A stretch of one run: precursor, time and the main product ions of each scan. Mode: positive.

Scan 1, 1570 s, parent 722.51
215.2413 / 1559
296.1344 / 3491
343.2152 / 3418
379.1606 / 2132
413.3674 / 1769
417.1088 / 1484
451.3948 / 4372
453.3383 / 4362
462.8721 / 9999
469.1178 / 1594
469.7059 / 2602
488.9028 / 1985
495.8933 / 2223
507.1403 / 5107
508.7422 / 6010
579.3115 / 3625
585.3767 / 1780
595.1826 / 6118
635.2261 / 2807
638.9509 / 2168
651.4520 / 1605
652.8580 / 2479
655.3933 / 4223
658.4498 / 3669
662.3908 / 2301
674.8387 / 4028
675.5751 / 5390
676.1861 / 2893
677.1975 / 1682
677.9301 / 2654
681.2778 / 5205
685.5206 / 5297
687.2115 / 7031
687.9052 / 3615
693.7663 / 3122
708.2368 / 4963

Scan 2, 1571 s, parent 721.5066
305.3672 / 1189
328.1180 / 1295
342.7165 / 1310
343.2380 / 3745
343.9272 / 3935
371.9586 / 997
414.2151 / 1082
441.9490 / 1113
445.0353 / 1119
453.0302 / 1154
463.0043 / 2654
469.0628 / 2379
470.5724 / 2756
475.2492 / 2041
479.7868 / 1411
516.9094 / 2140
535.9141 / 1759
580.2953 / 1274
585.1562 / 3391
590.5736 / 2639
595.1283 / 9999
596.2482 / 6879
603.4875 / 1765
630.6504 / 1743
640.4595 / 1097
641.7892 / 1380
657.0981 / 2467
672.2826 / 1736
673.8944 / 4089
674.8023 / 966
676.6341 / 1095
678.2000 / 1830
679.5945 / 3308
681.4100 / 2103
685.3748 / 2187
699.9105 / 2700

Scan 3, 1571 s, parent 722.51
279.0783 / 1543
306.9491 / 1565
317.1102 / 1193
327.1289 / 904
333.2050 / 1219
343.1086 / 4606
398.4267 / 2502
421.3713 / 2191
453.0894 / 917
460.8690 / 3835
528.1470 / 2866
531.2842 / 2690
535.9411 / 1283
560.4664 / 1481
575.2429 / 2712
579.4499 / 878
595.4709 / 9999
596.2988 / 2993
606.2894 / 2983
614.9396 / 1468
632.2093 / 1926
635.7031 / 1528
647.4444 / 1165
652.5789 / 1534
656.6406 / 2190
657.6999 / 909
663.5003 / 2451
670.9614 / 1194
673.1131 / 1463
674.9481 / 1197
675.7551 / 4655
676.2822 / 1135
677.1957 / 879
678.3567 / 1023
680.8593 / 3501
689.3907 / 3381

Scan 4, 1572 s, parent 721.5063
291.1207 / 726
331.2056 / 2123
342.9867 / 2656
357.4401 / 2768
366.3683 / 969
378.1169 / 849
387.2567 / 1505
398.1969 / 668
413.3672 / 864
455.0909 / 1191
459.0788 / 905
460.9508 / 821
466.2152 / 664
467.1760 / 1405
468.9880 / 2478
534.1133 / 1179
551.1476 / 1278
551.6685 / 1493
564.6747 / 1487
583.7208 / 1738
584.4464 / 799
595.2716 / 9999
596.4479 / 3850
606.2023 / 646
636.3782 / 2019
637.3834 / 559
662.5780 / 1109
664.3029 / 724
669.7422 / 1557
673.2057 / 909
673.8710 / 1235
674.5843 / 2032
675.1727 / 4912
676.1973 / 1388
679.0793 / 1094
684.4454 / 1086

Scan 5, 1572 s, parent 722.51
248.9943 / 958
264.9039 / 1437
305.2327 / 2373
345.9867 / 2069
351.0694 / 1599
383.9714 / 1730
408.3705 / 1060
409.2951 / 930
439.0192 / 1991
452.4865 / 2075
455.2108 / 1093
462.4778 / 1014
463.1161 / 962
470.2781 / 1019
513.2487 / 1031
525.2852 / 1109
536.9587 / 2907
553.2103 / 1082
563.5804 / 1168
572.5660 / 1701
576.6815 / 1891
579.3760 / 9999
584.6960 / 1926
592.9072 / 3161
595.2676 / 9726
596.8995 / 2090
603.1624 / 2993
613.8701 / 1023
617.3065 / 1733
652.7861 / 1124
654.9055 / 3325
675.4595 / 3667
676.0461 / 1117
676.6692 / 1026
689.9472 / 1004
693.4261 / 2749

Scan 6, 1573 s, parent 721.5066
333.3589 / 1500
343.1541 / 4108
344.0194 / 3232
347.2173 / 1459
369.9222 / 3210
410.1313 / 1664
431.0062 / 2507
440.8214 / 2546
449.2931 / 1892
453.3400 / 2475
460.2354 / 4443
469.3131 / 2303
479.5339 / 1626
481.2814 / 1489
523.3712 / 1341
534.0174 / 3278
537.8991 / 2163
550.6636 / 1568
579.4398 / 1671
590.2374 / 2558
594.5837 / 1972
595.2659 / 7797
636.9386 / 1241
640.6066 / 1302
642.7816 / 1992
651.4944 / 4960
653.9978 / 9999
656.7233 / 1127
657.6359 / 1348
661.8229 / 3286
663.5015 / 1835
666.5846 / 2009
675.2811 / 2176
684.2427 / 7182
685.7935 / 1232
695.9235 / 3044

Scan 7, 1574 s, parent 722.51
287.0697 / 3286
327.1604 / 5209
346.1153 / 2293
374.8848 / 1922
422.9062 / 2558
425.2033 / 3257
453.2815 / 8437
467.1779 / 4897
469.1682 / 4221
470.4102 / 3796
471.1566 / 2353
493.3387 / 7045
520.4597 / 2439
542.9095 / 2710
549.2789 / 2374
575.2871 / 2756
579.3716 / 7817
580.5641 / 6630
582.3253 / 3022
588.4236 / 5668
595.3113 / 8940
596.3279 / 9140
608.6237 / 2314
623.5720 / 8276
633.8329 / 9999
650.4044 / 4780
652.4279 / 5927
653.1188 / 6650
654.8969 / 3491
665.4501 / 2043
675.1620 / 4921
675.9984 / 9496
680.9266 / 3589
682.0790 / 4597
687.4705 / 3947
691.6925 / 2732

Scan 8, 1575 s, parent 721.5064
252.0719 / 1732
323.3987 / 1728
326.9890 / 3044
343.1359 / 2433
364.9455 / 1217
422.4676 / 963
440.9437 / 876
443.9971 / 1352
447.7541 / 1490
454.2088 / 1924
467.2813 / 1335
468.6988 / 3269
469.2809 / 3867
497.1999 / 1605
534.0615 / 4189
537.7180 / 1042
563.0283 / 875
573.1918 / 1083
583.8941 / 1837
584.7484 / 2291
590.5326 / 1642
592.3578 / 2381
594.7601 / 1775
595.3412 / 9809
615.6806 / 1870
619.6252 / 1478
632.0972 / 2510
652.4761 / 2539
655.3098 / 2392
657.3806 / 1420
674.0980 / 9999
675.7484 / 1157
679.8883 / 5942
680.7053 / 969
686.0333 / 1659
688.3635 / 1572

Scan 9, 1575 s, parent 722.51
326.9802 / 9023
329.0668 / 2705
372.7538 / 1662
387.0668 / 1617
409.1823 / 3398
452.9905 / 2678
461.0067 / 1991
463.2232 / 3852
469.2529 / 1571
477.8766 / 3276
489.0623 / 3415
533.0808 / 1687
544.2545 / 2201
550.4489 / 2654
577.3293 / 1379
579.3634 / 7690
594.5214 / 2666
595.2740 / 9999
596.3342 / 4985
605.1978 / 1124
608.2375 / 1525
626.1612 / 1266
631.8349 / 1172
653.9142 / 5859
654.8591 / 4433
655.7215 / 1059
659.0266 / 1030
669.1993 / 1719
674.9267 / 3276
675.5357 / 2130
676.9188 / 8090
680.4086 / 1969
684.8407 / 1931
687.0682 / 1926
689.0803 / 3877
690.8708 / 1943

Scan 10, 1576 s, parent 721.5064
222.9120 / 2146
241.2179 / 1017
260.2035 / 1245
304.0366 / 2480
343.3771 / 5385
397.0574 / 2854
434.3088 / 1241
441.1458 / 2276
450.6668 / 2301
469.0270 / 1020
492.3908 / 1169
507.2862 / 967
523.2953 / 1317
534.1159 / 3757
536.2118 / 2159
552.7127 / 1150
580.2313 / 4069
585.1675 / 3715
587.1075 / 1979
591.3425 / 2331
594.3444 / 3022
595.1324 / 3093
608.8313 / 1792
610.9891 / 2261
620.7043 / 4528
631.1760 / 3335
649.5431 / 1789
653.0094 / 1946
673.6233 / 1243
674.8084 / 7709
675.4502 / 3913
675.9821 / 9999
676.6862 / 5136
678.1536 / 2627
685.1008 / 3220
693.8282 / 2624

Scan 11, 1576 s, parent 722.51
327.3113 / 2419
331.1978 / 978
332.9621 / 1907
343.2015 / 2138
352.2865 / 1237
363.2513 / 1589
454.3183 / 3130
469.2153 / 5043
470.1358 / 2966
471.3111 / 3000
489.4739 / 2585
497.2786 / 1434
508.0922 / 2246
516.6528 / 2440
534.3611 / 1066
535.3594 / 864
536.8027 / 997
546.7852 / 903
592.9026 / 3371
595.2381 / 8568
597.6952 / 1439
606.8137 / 2119
611.4753 / 5014
617.6087 / 1053
630.1379 / 1178
642.2896 / 2203
648.6337 / 862
649.1978 / 1078
652.7602 / 9999
654.2061 / 4636
667.7043 / 888
674.6130 / 2447
678.4350 / 2408
680.6521 / 1752
681.2859 / 1872
685.5198 / 3171

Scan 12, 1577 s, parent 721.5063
256.8629 / 1039
327.2958 / 2683
343.1268 / 1831
349.1954 / 1382
400.4839 / 2019
417.7225 / 2873
469.0011 / 9442
469.9194 / 2397
480.3751 / 1168
506.9488 / 1878
524.0436 / 1673
533.7922 / 1169
561.4160 / 2458
574.8655 / 953
577.2832 / 2140
583.1035 / 3161
584.2839 / 864
585.7045 / 1323
591.0717 / 1406
593.2101 / 1691
594.0550 / 2053
595.4668 / 9999
596.1693 / 6591
597.4444 / 969
619.2282 / 1910
636.9846 / 2059
645.5122 / 5009
661.3672 / 1664
662.2623 / 2124
674.6428 / 5327
675.6524 / 2170
678.8777 / 1113
680.9667 / 3152
682.1190 / 1511
683.6221 / 1774
684.7230 / 3408

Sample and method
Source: Thalassiosira pseudonana
Instrument: Thermo Scientific LTQ FT Ultra
Extract: 90:10 water:acetonitrile
Method: reverse phase LC, LTQ FT Ultra, ESI positive
Study: MetaboLights MTBLS144 - GNPS Dissolved organic matter produced by Thalassiosira pseudonana
